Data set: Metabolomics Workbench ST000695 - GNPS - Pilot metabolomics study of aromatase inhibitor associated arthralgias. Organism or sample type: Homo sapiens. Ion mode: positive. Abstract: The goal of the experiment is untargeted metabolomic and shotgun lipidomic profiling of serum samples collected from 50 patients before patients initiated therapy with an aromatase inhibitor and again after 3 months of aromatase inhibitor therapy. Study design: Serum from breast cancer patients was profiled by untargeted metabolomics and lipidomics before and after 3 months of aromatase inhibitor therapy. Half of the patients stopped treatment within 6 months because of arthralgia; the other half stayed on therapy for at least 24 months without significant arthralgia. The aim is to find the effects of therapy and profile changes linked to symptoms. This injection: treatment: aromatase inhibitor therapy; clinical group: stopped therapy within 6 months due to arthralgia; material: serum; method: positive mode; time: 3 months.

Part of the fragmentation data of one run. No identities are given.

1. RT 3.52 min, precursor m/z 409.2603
m/z|相対強度
81.0185|10
94.0290|5
149.0236|24
150.0370|10
167.0322|7
206.1568|11
221.1691|12
222.1813|20
251.1789|13
266.1750|13
349.2448|100
367.2428|15
367.2547|28
367.2787|5
392.3206|5
392.3375|16
409.2636|32

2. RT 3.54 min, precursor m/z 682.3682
m/z|相対強度
59.0631|3
133.0643|2
353.1894|4
531.2695|3
581.2278|3
581.2739|5
637.2894|2
637.3372|49
665.3493|14
682.3674|100

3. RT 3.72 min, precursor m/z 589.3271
m/z|相対強度
59.0626|14
59.0909|1
119.0853|1
171.0998|1
195.0408|2
227.1259|2
228.1358|1
314.2636|1
315.1824|1
316.1797|2
316.1923|1
343.2258|1
383.3202|2
384.3158|3
384.3301|1
455.3389|3
456.3393|1
483.3714|2
484.3704|2
531.2557|1
554.3983|1
554.4127|2
570.8065|1
589.3273|100

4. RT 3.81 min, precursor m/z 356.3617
m/z|相対強度
59.0627|100
253.1437|6
298.3063|19
339.3484|15
356.3622|52

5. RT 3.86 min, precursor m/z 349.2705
m/z|相対強度
95.0897|2
175.1439|4
307.9685|7
349.2701|100

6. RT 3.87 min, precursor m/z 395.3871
m/z|相対強度
55.0734|1
57.0733|9
59.0633|33
60.0633|1
69.0760|8
81.0708|1
83.0877|6
111.1154|2
116.9679|3
125.1320|2
151.1463|9
219.0601|7
233.2250|14
272.9468|10
274.9359|8
275.0529|3
334.9555|8
335.0511|8
395.3847|100

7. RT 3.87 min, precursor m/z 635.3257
m/z|相対強度
163.1136|5
219.1719|1
271.2126|6
279.1158|3
417.1577|2
467.1423|7
523.2038|17
579.2618|25
635.3214|100

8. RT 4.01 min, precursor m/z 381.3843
m/z|相対強度
59.0631|5
81.0735|6
111.0433|2
111.1192|4
135.1164|1
172.9431|4
195.0331|14
214.9944|3
240.9827|5
260.9601|16
276.9671|3
276.9941|5
278.9601|8
320.9919|12
321.2192|8
336.3168|5
336.3321|3
339.9784|3
363.1938|4
364.1816|7
364.3243|10
381.3828|100

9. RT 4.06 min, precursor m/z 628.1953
m/z|相対強度
149.0444|5
207.0295|6
223.0622|29
225.0388|4
241.0877|6
266.9970|16
281.0522|25
285.0079|7
297.0779|6
299.0641|9
341.0247|12
355.0699|100
371.0996|96
429.0753|5
429.0908|14
445.1194|42
593.1507|10
611.1612|12
611.2653|3
611.2940|12
611.3285|3
628.1926|65

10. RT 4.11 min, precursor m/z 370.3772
m/z|相対強度
59.0626|73
85.0744|4
312.3253|23
325.3253|5
325.3405|5
335.3222|8
353.2600|5
353.3144|8
353.3370|13
353.3521|3
370.3795|100

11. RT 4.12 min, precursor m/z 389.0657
m/z|相対強度
116.9678|29
134.9782|5
195.0357|100
371.0538|25
389.0623|7

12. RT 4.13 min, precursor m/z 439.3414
m/z|相対強度
95.0848|3
137.0962|14
149.0281|18
151.1470|4
167.0321|8
189.1592|16
214.9529|35
239.1470|18
240.1542|18
297.1891|21
333.3170|33
351.3197|6
353.2527|17
361.3230|17
379.2072|17
421.3235|24
439.3475|100

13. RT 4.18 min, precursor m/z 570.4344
m/z|相対強度
133.0655|6
177.0906|58
371.2104|10
489.4669|3
535.4597|2
553.4205|2
553.4907|2
568.6163|2
568.6377|2
570.4383|100

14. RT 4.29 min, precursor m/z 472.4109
m/z|相対強度
59.0624|44
100.1161|9
101.1123|2
195.0372|6
241.1429|2
269.1318|7
351.2483|8
351.2738|8
352.2471|10
352.2715|23
352.2969|2
369.2712|4
370.2720|36
412.2935|29
430.3106|2
437.2527|9
455.2614|5
455.3156|5
472.4160|100

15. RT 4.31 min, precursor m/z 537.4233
m/z|相対強度
59.0632|15
116.9701|3
195.0371|22
199.0916|1
217.0199|1
281.0539|7
282.0568|10
300.0623|1
326.9721|5
327.9732|1
343.3257|1
372.9470|2
375.2905|5
391.2477|2
416.0531|2
416.9619|1
417.1538|4
435.1620|1
451.3072|3
457.3537|4
504.0862|1
520.1299|2
535.7283|1
537.4280|100

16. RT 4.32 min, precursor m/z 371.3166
m/z|相対強度
57.0718|8
59.0618|34
71.0883|8
101.0604|26
111.0423|23
111.0505|4
111.0588|4
116.9682|35
129.0542|92
147.0590|14
147.0636|6
195.0351|100
203.0789|7
232.9807|3
241.1881|3
259.1823|6
259.2032|12
267.0009|8
268.2653|13
268.9474|7
293.0068|4
310.9697|9
311.0010|13
326.3394|15
328.9944|7
329.0155|4
353.0263|5
354.2697|7
354.3755|9
371.3213|81

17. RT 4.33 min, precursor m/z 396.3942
m/z|相対強度
55.0565|5
59.0624|100
101.0590|8
113.1353|10
149.0240|73
249.0767|5
261.1520|12
282.2744|4
336.3305|3
361.2462|7
379.2124|39
379.3071|4
396.3920|45

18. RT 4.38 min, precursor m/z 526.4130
m/z|相対強度
133.0630|10
133.0877|3
177.0905|73
327.1833|36
526.4084|100

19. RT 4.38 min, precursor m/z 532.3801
m/z|相対強度
116.9663|12
195.0357|100
352.2564|4
412.2750|4
435.3635|4
452.4086|3
515.3515|6
532.3770|20

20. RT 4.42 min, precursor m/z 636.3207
m/z|相対強度
563.2372|3
589.2827|12
619.2945|100
636.3215|10

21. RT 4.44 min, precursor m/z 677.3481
m/z|相対強度
59.0619|6
184.0726|2
184.0831|1
615.0339|1
617.1798|13
677.3448|100

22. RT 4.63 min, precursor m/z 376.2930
m/z|相対強度
163.1479|3
256.9587|2
341.2953|11
359.3156|27
376.2953|100

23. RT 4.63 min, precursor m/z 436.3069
m/z|相対強度
71.0920|3
98.9777|3
149.0221|7
167.0303|3
374.2665|8
376.2906|53
392.2906|2
394.3003|25
412.3337|2
418.3381|2
418.3566|2
419.1508|2
419.1663|6
419.3328|2
436.3127|100

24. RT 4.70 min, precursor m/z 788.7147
m/z|相対強度
184.0725|16
338.3422|3
360.3269|4
451.1168|7
451.2727|9
451.3763|100
673.5179|4
788.7118|14

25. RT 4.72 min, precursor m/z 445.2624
m/z|相対強度
59.0641|18
137.0584|12
147.1127|5
156.1380|5
165.0946|5
167.0711|10
179.0043|8
205.1189|6
312.2981|14
400.2556|34
410.3634|12
427.2459|100
427.2670|4
427.2789|8
427.3702|16
428.3051|20
428.3285|8
428.3480|26
428.3739|28
445.2599|22

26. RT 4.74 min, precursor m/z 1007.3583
m/z|相対強度
479.0851|4
895.2373|39
951.3011|31
1007.3594|100

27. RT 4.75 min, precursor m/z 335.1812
m/z|相対強度
57.0719|2
159.0771|4
213.1162|2
213.1619|13
215.1430|8
223.0545|5
243.1715|7
256.9618|4
265.1317|4
271.2071|47
279.1120|2
279.1197|12
283.1509|12
335.1807|100

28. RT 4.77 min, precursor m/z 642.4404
m/z|相対強度
119.0857|5
385.2891|4
456.1318|3
505.3449|5
512.1946|10
513.1982|13
568.2519|5
569.2599|11
624.3203|7
625.3234|100
625.4111|22
642.4375|7

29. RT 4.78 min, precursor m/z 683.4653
m/z|相対強度
272.2110|5
336.1807|6
337.1833|4
454.1275|6
455.1227|5
494.3949|3
509.1838|7
510.1916|17
511.1896|17
511.2249|3
566.2541|18
567.2548|19
621.3077|11
622.3127|30
623.3171|100

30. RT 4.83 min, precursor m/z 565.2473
m/z|相対強度
215.1436|2
223.0522|14
241.0633|2
271.2069|4
279.1159|8
335.1771|5
397.0572|4
453.1231|15
509.1875|65
565.2496|100

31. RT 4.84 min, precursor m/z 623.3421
m/z|相対強度
216.1465|3
223.0527|14
224.0549|10
225.0587|4
271.2055|6
272.2097|8
273.2129|5
279.1149|10
280.1185|11
281.1230|7
335.1770|8
336.1810|12
337.1847|8
398.0660|4
434.1600|5
435.1599|4
453.1259|6
454.1275|20
455.1285|24
509.1865|9
510.1882|56
511.1928|100
566.2535|20
567.2536|87

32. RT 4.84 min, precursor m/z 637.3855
m/z|相対強度
271.2104|3
279.1149|4
335.1818|3
453.1290|12
509.1896|27
565.2449|9
565.2696|6
581.2452|4
621.3130|100

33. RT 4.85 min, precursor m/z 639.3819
m/z|相対強度
223.0529|7
224.0563|4
271.2067|5
272.2101|6
279.1158|8
280.1192|6
335.1784|9
336.1822|11
453.1246|10
454.1284|13
509.1867|23
510.1895|34
565.2500|12
566.2519|42
621.3127|13
622.3135|100
623.9479|4

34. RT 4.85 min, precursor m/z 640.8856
m/z|相対強度
454.1286|4
455.1289|5
510.1884|11
511.1922|20
566.2537|5
567.2548|15
622.3165|4
623.3190|100

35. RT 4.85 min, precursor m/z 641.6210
m/z|相対強度
511.1921|10
512.1965|13
567.2554|4
568.2592|13
624.3225|100

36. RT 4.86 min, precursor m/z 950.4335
m/z|相対強度
509.1879|7
565.2381|11
565.2861|5
621.3122|76
621.3441|18
638.3381|29
638.3700|4
640.2845|7
950.4456|100

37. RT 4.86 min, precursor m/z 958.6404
m/z|相対強度
338.3398|7
509.1861|8
565.2509|11
621.3106|100
958.6485|47

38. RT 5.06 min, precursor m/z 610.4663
m/z|相対強度
165.0913|25
431.3913|100
593.4399|13
610.4664|50

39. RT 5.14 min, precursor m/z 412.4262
m/z|相対強度
59.0627|84
100.1129|4
117.0884|3
175.1333|3
217.0165|3
218.0259|3
250.9948|3
293.0079|12
352.0476|12
353.9445|3
354.3759|7
395.2617|33
395.3508|4
395.3906|21
412.4279|100

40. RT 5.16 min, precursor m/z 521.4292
m/z|相対強度
59.0611|18
184.0732|4
195.0391|19
417.1589|7
417.1730|5
492.7991|7
521.4365|100
